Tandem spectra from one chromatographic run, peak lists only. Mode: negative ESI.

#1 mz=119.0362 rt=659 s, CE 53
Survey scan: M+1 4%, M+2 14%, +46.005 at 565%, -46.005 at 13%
59.0137 63
71.0139 39
84.0876 29
91.9733 100

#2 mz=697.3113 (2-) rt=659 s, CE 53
103.1831 19
109.0184 24
127.0521 19
130.0638 27
201.1409 17
225.3161 20
229.6375 20
302.5146 20
697.3098 100
1351.3066 25

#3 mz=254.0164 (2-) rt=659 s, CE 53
79.9578 69
86.9701 18
91.0199 37
117.0360 100
146.1620 20
153.1932 19
185.8664 22
192.5155 22
201.5876 20
296.9097 22
336.7401 21

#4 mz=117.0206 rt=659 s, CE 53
71.0504 87
73.0295 100
90.9923 49
91.9740 71

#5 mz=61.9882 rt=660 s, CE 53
61.9882 100

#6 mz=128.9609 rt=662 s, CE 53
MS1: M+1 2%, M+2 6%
52.5725 50
57.7144 52
58.5046 50
84.9435 100
93.5728 54
102.3186 60
117.8856 62

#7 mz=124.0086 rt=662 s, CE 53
79.9577 100
124.0086 43

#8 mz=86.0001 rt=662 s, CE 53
52.0387 28
59.2961 29
70.7280 29
77.1192 36
77.9788 35
83.1357 35
86.0002 100

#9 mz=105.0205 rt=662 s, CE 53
59.0137 42
59.1202 34
70.3269 32
72.9933 58
85.3163 37
105.0207 100

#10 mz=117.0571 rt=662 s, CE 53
73.0298 100
99.9265 77
104.9412 64

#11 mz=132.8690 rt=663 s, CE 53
70.0774 5
71.0139 9
108.8435 5
115.0049 13
132.8692 100

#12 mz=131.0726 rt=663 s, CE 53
53.0605 30
60.9551 33
77.1057 33
85.0301 58
85.0664 93
92.8937 31
97.8813 31
131.0725 100

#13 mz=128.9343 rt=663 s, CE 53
67.0647 84
70.7902 79
111.3532 100

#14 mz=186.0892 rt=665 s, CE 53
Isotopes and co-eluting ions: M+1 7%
57.0455 34
97.0411 34
101.0729 53
118.0522 36
168.0791 100
186.0897 80

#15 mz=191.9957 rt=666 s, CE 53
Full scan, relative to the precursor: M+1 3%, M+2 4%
79.9577 100
124.0088 68

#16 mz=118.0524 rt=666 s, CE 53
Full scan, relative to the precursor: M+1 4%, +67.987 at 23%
60.9070 60
66.0528 53
74.0250 100
88.7894 58
95.4141 57
95.6161 56

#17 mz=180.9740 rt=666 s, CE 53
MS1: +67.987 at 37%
52.8510 40
57.2439 43
63.6225 47
73.3744 47
73.3784 47
75.3570 46
91.0369 41
112.9871 100

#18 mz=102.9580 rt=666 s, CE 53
53.9651 21
57.0344 36
59.0137 100
73.0297 44

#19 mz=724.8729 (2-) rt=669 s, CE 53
112.9871 100
180.9740 5
248.9597 4
316.9478 8
384.9355 7
452.9231 34
520.9102 19
588.8986 42
656.8859 8
724.8737 4

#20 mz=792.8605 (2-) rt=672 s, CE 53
112.9871 100
180.9741 11
248.9605 8
316.9478 6
384.9350 10
452.9228 10
520.9103 42
588.8979 27
656.8860 45
724.8740 12
792.8664 8
860.8553 4

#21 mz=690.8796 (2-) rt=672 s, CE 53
112.9871 100
180.9739 12
248.9601 8
316.9480 11
353.9697 5
384.9340 5
452.9239 13
520.9105 12
588.8963 14
656.8861 10
716.7825 5
724.8738 10
784.9469 5
792.8654 12
860.8439 9
928.8375 6
1256.1974 6
1380.8757 6

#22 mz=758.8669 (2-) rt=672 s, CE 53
112.9871 100
180.9744 14
248.9602 14
316.9485 11
384.9359 9
452.9231 9
520.9116 10
588.8992 11
656.8871 13
724.8753 9
792.8598 10
860.8494 12
928.8416 11
996.8215 10
1064.8076 7
1132.7891 5

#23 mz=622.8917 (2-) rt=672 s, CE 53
91.9743 100
129.9567 51
188.4963 42
285.4810 42
300.8668 46
332.2554 41
484.9371 47
509.6208 42
559.6467 53
882.0201 49
882.1875 53
906.7543 54
1086.2693 53
1104.3497 70

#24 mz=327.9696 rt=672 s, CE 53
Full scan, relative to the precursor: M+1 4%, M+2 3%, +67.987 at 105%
79.9577 100
91.9741 4
124.0086 91
191.9951 14

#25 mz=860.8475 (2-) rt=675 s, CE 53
180.9741 26
248.9606 23
316.9472 10
384.9345 10
452.9227 22
520.9108 25
588.8983 95
656.8862 48
724.8743 100
792.8619 34
860.8489 22
928.8361 9
996.8118 11
1064.8110 13
1132.7991 12
1200.7806 10
1268.7673 12
1336.7666 5

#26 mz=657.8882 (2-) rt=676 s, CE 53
112.9871 100
113.9905 25
248.9601 5
316.9466 4
384.9349 11
385.9381 25
452.9239 6
453.9270 16
520.9098 8
521.9135 32
589.9000 8

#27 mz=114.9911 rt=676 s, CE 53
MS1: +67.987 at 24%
56.1112 23
81.3850 25
91.9761 100
103.0050 30

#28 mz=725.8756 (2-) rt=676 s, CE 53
112.9872 100
113.9904 17
180.9746 9
248.9611 5
316.9467 6
317.9488 4
452.9252 12
453.9254 21
520.9110 8
521.9156 11
588.8991 9
589.9020 41
657.8890 7
725.8771 5

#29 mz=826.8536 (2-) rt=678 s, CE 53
180.9738 57
248.9614 100
316.9485 60
427.5641 35
452.9217 39
520.9116 71
588.8987 30
656.8856 56
724.8731 62
777.6216 29
792.8640 55
860.8416 55
928.8389 65
996.8184 62
1064.8062 72
1132.7911 79
1200.7908 71
1508.3379 30

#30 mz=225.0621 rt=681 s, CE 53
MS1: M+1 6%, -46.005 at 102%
70.9241 49
89.0252 100
97.0828 51
195.9829 47
197.0351 51

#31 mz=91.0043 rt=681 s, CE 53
61.3963 90
79.4253 93
82.4331 100

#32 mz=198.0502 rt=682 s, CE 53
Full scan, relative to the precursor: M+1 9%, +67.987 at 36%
88.0411 100
130.0639 13

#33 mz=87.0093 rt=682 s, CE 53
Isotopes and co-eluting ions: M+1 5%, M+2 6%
62.7297 16
72.9016 15
73.4957 17
87.0095 100

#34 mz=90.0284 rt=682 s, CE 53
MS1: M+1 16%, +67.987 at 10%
54.2589 4
54.3351 4
55.3147 4
90.0285 100

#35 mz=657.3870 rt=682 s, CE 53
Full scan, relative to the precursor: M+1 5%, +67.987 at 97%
84.9913 4
112.9870 100
316.9476 5
384.9354 21
452.9228 12
520.9103 15

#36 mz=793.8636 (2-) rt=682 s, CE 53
112.9871 100
113.9904 11
180.9744 11
248.9602 7
344.2339 5
376.3005 5
384.9348 7
453.9241 9
520.9096 18
521.9127 29
588.8995 9
589.9049 23
656.8881 12
657.8895 41
725.8779 10
793.8667 7
929.8406 8
1304.6000 7

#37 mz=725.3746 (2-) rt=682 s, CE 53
112.9871 100
180.9738 6
248.9603 5
316.9477 7
384.9343 7
452.9229 27
520.9105 17
588.8982 32
656.8875 8

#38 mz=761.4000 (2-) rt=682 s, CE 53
112.9871 100
116.0380 22
118.0524 73
124.8482 22
127.9803 33
186.0397 44
304.7693 24
380.5382 28
387.1775 29
1205.7936 34

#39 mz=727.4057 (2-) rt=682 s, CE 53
112.9870 100
116.7430 15
202.7985 15
203.4558 16
211.9384 14
219.2354 13
316.9470 16
345.9874 17
353.2924 15
454.9266 18
588.9062 19
590.9034 30
905.9387 17

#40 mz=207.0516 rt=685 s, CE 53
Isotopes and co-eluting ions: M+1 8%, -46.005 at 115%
60.0634 76
66.9287 99
100.9708 89
171.0862 100

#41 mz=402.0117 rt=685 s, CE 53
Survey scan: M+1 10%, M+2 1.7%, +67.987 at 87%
88.0410 100
112.9871 16
130.0631 13
180.9738 6
198.0499 10
266.0368 7
334.0235 7

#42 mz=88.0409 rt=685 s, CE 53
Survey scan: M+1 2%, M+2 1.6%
60.3157 2
61.0289 2
68.2571 1
71.7120 1
88.0410 100

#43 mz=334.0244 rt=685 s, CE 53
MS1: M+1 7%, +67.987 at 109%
88.0411 100
112.9871 11
130.0637 13
198.0503 22

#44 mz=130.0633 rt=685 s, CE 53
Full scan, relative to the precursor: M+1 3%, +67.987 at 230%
88.0410 100

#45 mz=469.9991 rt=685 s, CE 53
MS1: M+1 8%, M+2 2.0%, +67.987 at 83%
88.0410 100
112.9871 24
130.0635 17
248.9615 14
334.0248 17
402.0111 5

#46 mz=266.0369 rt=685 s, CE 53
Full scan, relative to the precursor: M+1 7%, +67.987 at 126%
88.0411 100
91.9715 6
91.9769 9
130.0634 15
198.0510 13

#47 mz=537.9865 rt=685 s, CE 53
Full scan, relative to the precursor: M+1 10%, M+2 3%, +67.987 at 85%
88.0410 100
91.9734 7
112.9871 45
130.0633 24
316.9470 19
402.0124 20

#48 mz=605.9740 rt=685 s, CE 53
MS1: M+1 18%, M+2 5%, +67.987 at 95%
88.0410 100
91.9755 10
112.9870 50
130.0635 19
198.0508 5
248.9613 11
316.9470 6
384.9358 17
402.0143 4
469.9996 16

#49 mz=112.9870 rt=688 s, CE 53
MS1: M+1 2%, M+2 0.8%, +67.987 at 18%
68.6002 32
75.1515 36
79.2940 35
80.1052 35
84.9913 100
89.2749 37
103.7529 43

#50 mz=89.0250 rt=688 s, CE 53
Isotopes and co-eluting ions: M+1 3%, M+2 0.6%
71.0139 3
87.0092 2
89.0250 100

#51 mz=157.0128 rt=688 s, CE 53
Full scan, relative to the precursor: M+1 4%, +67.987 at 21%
89.0251 100

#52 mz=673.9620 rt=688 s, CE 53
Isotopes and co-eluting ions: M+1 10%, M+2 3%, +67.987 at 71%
88.0410 100
91.9762 25
112.9870 67
130.0636 20
296.9538 7
316.9477 17
452.9193 10
537.9862 17
571.4942 7

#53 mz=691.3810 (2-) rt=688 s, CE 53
99.3087 4
112.9871 100
180.9752 9
216.1017 4
248.9605 14
316.9480 11
374.2246 4
384.9329 10
392.4041 4
452.9251 9
520.9069 10
588.8973 12
656.8843 11
724.8679 12
792.8594 11
860.8473 13
996.8110 7
1174.3673 5

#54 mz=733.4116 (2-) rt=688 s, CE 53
102.6849 40
112.9870 100
142.1778 42
146.8884 41
151.9885 49
176.6118 49
602.4045 48
671.9909 53
1030.1154 54
1097.8179 54
1370.6062 69

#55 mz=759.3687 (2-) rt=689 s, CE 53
112.9871 100
180.9742 13
248.9605 19
316.9482 11
384.9356 10
452.9227 9
520.9092 8
588.9011 9
656.8861 12
724.8748 13
792.8598 10
860.8521 14
928.8361 11
996.8233 9
1064.8075 9
1132.8003 4

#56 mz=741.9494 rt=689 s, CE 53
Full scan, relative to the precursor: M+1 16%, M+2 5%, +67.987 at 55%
88.0411 100
91.9719 29
91.9778 23
112.0534 13
112.9869 86
259.8484 13
417.7119 13
446.1905 15
519.9794 13
520.9110 17

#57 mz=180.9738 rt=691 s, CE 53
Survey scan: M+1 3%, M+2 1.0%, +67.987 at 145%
53.8072 6
68.4336 7
74.9530 6
80.6627 8
84.7202 7
112.9872 100

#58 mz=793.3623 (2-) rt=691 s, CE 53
112.9871 100
180.9739 11
248.9605 11
316.9483 9
384.9356 12
452.9223 12
520.9108 45
588.8976 32
656.8862 44
724.8740 13
860.8502 6
928.8323 6
996.8215 5
1064.8026 5
1132.8021 4

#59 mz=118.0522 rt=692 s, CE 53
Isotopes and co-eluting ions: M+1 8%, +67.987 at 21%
56.0571 5
72.0093 45
74.0249 100
91.9765 13
118.0523 43

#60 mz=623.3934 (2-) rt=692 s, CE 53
91.9772 100
106.2471 39
159.6829 37
253.9308 42
311.6563 48
322.8338 39
336.9937 40
340.4120 47
399.0811 38

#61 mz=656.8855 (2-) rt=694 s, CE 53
112.9871 100
180.9736 4
248.9598 4
316.9475 6
384.9357 26
452.9232 17
520.9102 39
588.8983 10

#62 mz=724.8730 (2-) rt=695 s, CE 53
112.9869 100
180.9737 6
248.9603 4
316.9474 8
384.9349 6
452.9229 30
520.9104 16
588.8979 38
656.8865 8
724.8741 4

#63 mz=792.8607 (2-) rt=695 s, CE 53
112.9871 100
180.9741 11
248.9599 11
316.9472 9
384.9354 12
452.9220 13
520.9100 51
588.8981 35
656.8864 59
724.8735 16
792.8618 9
860.8492 5
928.8325 5
996.8277 5
1064.8126 4

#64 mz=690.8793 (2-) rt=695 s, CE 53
112.9870 100
180.9746 11
248.9605 13
316.9482 9
355.0529 5
384.9372 10
387.1478 5
452.9222 13
480.8793 4
520.9086 10
588.8987 14
656.8858 9
724.8724 12
792.8588 11
860.8495 12
928.8418 6
996.8132 6
1278.1864 5

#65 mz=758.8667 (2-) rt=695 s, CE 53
112.9869 100
180.9739 12
248.9611 12
316.9474 11
384.9348 7
452.9225 9
520.9113 11
588.8934 9
656.8835 9
724.8748 11
792.8660 12
860.8448 13
928.8358 12
996.8279 8
1064.8038 8

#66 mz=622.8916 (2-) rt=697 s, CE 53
86.1083 42
89.7734 46
91.9761 100
133.3178 48
146.5294 59
250.4231 49
258.2811 59
302.0351 68
314.4145 50
397.3172 53
479.2374 61
672.4263 66
704.2192 55
839.7864 64
970.7278 56

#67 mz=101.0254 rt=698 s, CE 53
59.0137 76
64.9169 20
71.0138 59
73.0296 100
101.0254 69

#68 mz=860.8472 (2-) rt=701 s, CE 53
180.9741 26
248.9606 20
316.9485 14
384.9341 8
452.9233 20
520.9110 20
588.8976 94
656.8845 41
724.7443 5
724.8735 100
792.8627 27
860.8495 18
928.8369 8
996.8293 7
1064.8170 13
1132.8004 8
1200.7885 10
1268.7651 8

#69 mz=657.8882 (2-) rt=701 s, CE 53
95.7006 5
104.4395 5
110.3442 4
112.9871 100
113.9906 27
132.1143 5
180.9733 4
248.9954 5
384.9354 14
385.9384 19
453.9265 14
521.9146 34
589.9006 8
668.2925 5
703.4955 5

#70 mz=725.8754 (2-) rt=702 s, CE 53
112.9871 100
113.9903 16
168.0290 10
180.9737 6
236.0165 8
248.9614 6
452.9203 12
453.9260 21
521.9146 13
525.5577 5
588.8967 14
589.9061 27
644.0714 6
657.8879 10
711.5411 6

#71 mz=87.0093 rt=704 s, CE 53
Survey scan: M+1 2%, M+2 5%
50.1321 19
53.2563 16
53.5206 19
72.3048 17
87.0093 100

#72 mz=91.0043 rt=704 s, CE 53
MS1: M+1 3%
53.2544 95
57.2812 95
65.7514 85
73.6452 88
79.1283 96
80.6740 100

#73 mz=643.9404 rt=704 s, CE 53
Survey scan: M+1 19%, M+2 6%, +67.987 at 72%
91.9760 6
100.0414 65
168.0288 100
236.0157 51
439.9794 9
507.9647 22
575.9524 11
643.9422 4

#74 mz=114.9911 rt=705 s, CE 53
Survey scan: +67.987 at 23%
52.1000 82
53.9166 88
108.0970 100

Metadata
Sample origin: Rattus norvegicus
MS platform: Thermo Q Exactive Orbitrap
Material: serum
Treatment: vehicle (saline)
Time: 3 weeks treatment
Health: control (group housed)
This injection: chromatography: HILIC; SeQuant ZIC-HILIC (150 x 2.1mm,5um); group: Control
Dataset: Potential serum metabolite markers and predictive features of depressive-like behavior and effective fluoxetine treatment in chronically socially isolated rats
